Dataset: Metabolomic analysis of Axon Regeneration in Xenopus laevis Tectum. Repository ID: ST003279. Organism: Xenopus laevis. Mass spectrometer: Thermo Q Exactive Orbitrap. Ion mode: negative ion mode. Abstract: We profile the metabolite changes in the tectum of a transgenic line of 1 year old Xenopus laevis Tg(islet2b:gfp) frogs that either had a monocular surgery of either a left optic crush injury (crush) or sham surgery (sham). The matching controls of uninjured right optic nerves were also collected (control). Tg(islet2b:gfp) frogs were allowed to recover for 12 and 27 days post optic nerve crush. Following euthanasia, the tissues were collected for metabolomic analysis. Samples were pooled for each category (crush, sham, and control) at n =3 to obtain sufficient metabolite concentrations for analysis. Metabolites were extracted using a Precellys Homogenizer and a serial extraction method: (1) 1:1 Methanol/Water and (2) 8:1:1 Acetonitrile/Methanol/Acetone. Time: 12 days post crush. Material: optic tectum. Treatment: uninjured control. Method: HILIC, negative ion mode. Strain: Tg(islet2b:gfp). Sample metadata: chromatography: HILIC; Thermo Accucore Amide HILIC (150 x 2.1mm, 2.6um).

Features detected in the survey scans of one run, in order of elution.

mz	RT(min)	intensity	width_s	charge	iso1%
107.9927	0.15	8.8e4	6	-	-
162.9815	0.15	7.9e4	4	-	-
193.8150	0.15	4.6e4	7	-	-
92.0058	0.15	2.7e4	4	-	-
93.0067	0.15	1.2e4	4	-	-
82.9706	0.17	3.2e4	7	-	-
68.9944	0.17	1.2e4	8	-	-
178.8797	0.22	8.7e4	6	-	-
236.0868	0.22	3.4e4	7	-	-
191.8546	0.22	2.2e4	3	-	-
255.8222	0.22	1.4e4	7	-	-
178.9766	0.24	5.5e4	9	-	-
160.8411	0.27	1.3e5	7	-	-
162.8382	0.27	1.1e5	7	-	-
193.8150	0.27	8.8e4	22	-	-
80.9736	0.27	8.5e4	12	-	-
198.8079	0.27	4.2e4	17	-	-
159.8686	0.27	3.6e4	6	-	-
164.8353	0.27	3.6e4	7	-	-
245.8948	0.27	2.7e4	4	-	-
212.8842	0.27	2.0e4	4	-	-
92.0058	0.27	1.8e4	5	-	-
262.9761	0.27	1.7e4	8	-	-
257.8193	0.27	1.7e4	7	-	-
109.9984	0.27	1.6e4	7	-	-
137.0082	0.27	1.5e4	8	-	-
68.9944	0.27	1.3e4	20	-	-
213.8827	0.27	1.2e4	4	-	-
243.7552	0.27	1.0e4	6	-	-
178.9766	0.29	9.5e4	3	-	-
139.0010	0.29	1.4e4	9	-	-
107.9927	0.32	1.3e5	3	-	-
91.0022	0.32	2.7e4	7	-	-
160.8412	0.43	1.4e5	9	-	-
162.8382	0.43	1.3e5	3	-	-
129.9748	0.43	8.6e4	4	-	-
178.8797	0.43	8.0e4	12	-	-
207.8363	0.43	6.4e4	12	-	-
180.9724	0.43	3.5e4	7	-	-
421.2270	0.43	2.5e4	13	-	-
128.9585	0.43	2.4e4	9	-	-
159.8779	0.43	1.7e4	9	-	-
257.8193	0.43	1.6e4	4	-	-
248.9605	0.43	1.5e4	12	-	-
109.9984	0.43	1.4e4	9	-	-
139.0010	0.43	1.3e4	9	-	-
255.8221	0.43	1.2e4	8	-	-
190.9278	0.43	1.1e4	4	-	-
197.8128	0.43	1.1e4	6	-	-
102.9556	0.43	9.8e3	6	-	-
161.8749	0.43	9.4e3	9	-	-
197.8024	0.43	8.1e3	14	-	-
158.9902	0.45	6.4e4	4	-	-
212.8843	0.45	2.3e4	5	-	-
186.8970	0.46	1.8e4	13	-	-
125.8992	0.46	1.0e4	10	1	16
221.8002	0.50	7.1e4	8	-	-
146.9650	0.52	2.0e5	5	-	-
107.9927	0.52	1.9e5	4	-	-
136.8621	0.52	1.6e5	12	-	-
162.8382	0.52	1.4e5	8	1	2
80.9736	0.52	1.3e5	12	-	-
157.8715	0.52	9.5e4	17	1	1
129.9748	0.52	8.8e4	5	-	-
157.8703	0.52	6.1e4	12	1	2
92.0058	0.52	5.4e4	4	1	3
222.8296	0.52	5.3e4	12	-	-
191.8546	0.52	4.9e4	7	-	-
224.8267	0.52	4.8e4	12	-	-
82.9706	0.52	4.8e4	12	-	-
119.9459	0.52	3.6e4	8	-	-
185.8651	0.52	3.5e4	7	-	-
198.8079	0.52	3.5e4	7	-	-
212.8843	0.52	3.5e4	4	-	-
137.0082	0.52	2.7e4	8	-	-
231.9434	0.52	2.6e4	9	-	-
245.8948	0.52	2.6e4	9	-	-
220.8140	0.52	2.5e4	10	-	-
138.8592	0.52	2.4e4	10	-	-
218.8168	0.52	2.4e4	12	-	-
190.9279	0.52	2.4e4	5	-	-
209.8334	0.52	1.8e4	12	-	-
197.8893	0.52	1.7e4	8	-	-
207.9182	0.52	1.5e4	8	-	-
226.8237	0.52	1.3e4	20	-	-
109.9984	0.52	1.3e4	6	-	-
224.9085	0.52	1.3e4	8	-	-
239.9036	0.52	1.3e4	7	-	-
85.9983	0.52	1.2e4	19	-	-
121.9430	0.52	1.2e4	8	-	-
141.8671	0.52	1.1e4	9	-	-
139.0010	0.52	1.1e4	9	-	-
183.8974	0.52	1.1e4	8	-	-
143.8642	0.52	8.2e3	8	-	-
180.8989	0.52	8.1e3	4	-	-
178.8798	0.55	6.6e4	6	-	-
107.9927	0.57	1.4e5	3	-	-
193.8150	0.67	3.1e4	7	-	-
164.8352	0.67	1.9e4	7	-	-
132.8669	0.71	2.1e5	7	-	-
